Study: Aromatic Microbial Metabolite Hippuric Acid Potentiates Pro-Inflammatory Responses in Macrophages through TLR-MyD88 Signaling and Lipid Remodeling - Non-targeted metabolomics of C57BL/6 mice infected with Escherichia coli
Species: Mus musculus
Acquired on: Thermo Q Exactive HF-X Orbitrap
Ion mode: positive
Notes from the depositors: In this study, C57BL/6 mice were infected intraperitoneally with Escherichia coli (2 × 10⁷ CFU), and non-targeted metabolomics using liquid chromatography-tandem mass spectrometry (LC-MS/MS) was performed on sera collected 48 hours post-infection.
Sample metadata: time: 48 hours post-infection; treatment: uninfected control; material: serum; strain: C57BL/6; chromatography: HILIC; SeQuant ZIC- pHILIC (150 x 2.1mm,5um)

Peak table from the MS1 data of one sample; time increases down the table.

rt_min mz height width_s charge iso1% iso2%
14.31 528.9000 2.2e6 119 - - -
14.31 704.8641 5.6e5 95 - - -
14.32 59.0607 7.1e6 10 - - -
14.32 114.0917 6.7e6 8 - - -
14.32 88.0759 5.8e6 28 - - -
14.32 212.1014 6.3e5 52 - - -
14.32 176.9762 4.5e5 97 - - -
14.32 353.9390 4.2e5 121 - - -
14.34 164.0673 3.7e5 129 - - -
14.36 122.0815 7.1e6 16 - - -
14.40 158.9611 1.0e6 92 - - -
14.42 239.1394 3.9e6 79 - - -
14.42 144.9825 2.3e6 10 - - -
14.44 114.0917 7.1e6 25 - - -
14.44 354.9398 4.1e5 119 - - -
14.49 194.0850 6.6e6 5 - - -
14.51 59.0607 6.9e6 5 - - -
14.53 110.0716 5.5e6 20 - - -
14.55 122.0815 6.6e6 3 - - -
14.55 144.9825 2.2e6 7 - - -
14.57 212.0900 7.3e5 39 - - -
14.59 212.0900 6.8e5 35 - - -
14.61 91.0545 1.4e6 5 - - -
14.63 149.0237 6.7e6 66 - - -
14.65 59.0607 7.0e6 8 - - -
14.68 122.0815 7.1e6 22 - - -
14.68 144.9825 2.2e6 19 - - -
14.68 550.8693 5.3e5 96 - - -
14.72 194.0850 7.2e6 23 - - -
14.72 171.1132 4.8e6 96 - - -
14.74 59.0607 7.2e6 16 - - -
14.74 118.0865 6.5e6 70 - - -
14.80 172.1336 2.7e6 33 - - -
14.80 194.0012 5.5e5 9 - - -
14.82 256.1660 3.3e5 113 - - -
14.83 61.0400 1.9e6 33 - - -
14.85 88.0759 5.8e6 16 - - -
14.85 195.1232 1.0e6 8 - - -
14.87 114.0917 6.8e6 7 - - -
14.91 172.1336 2.5e6 22 - - -
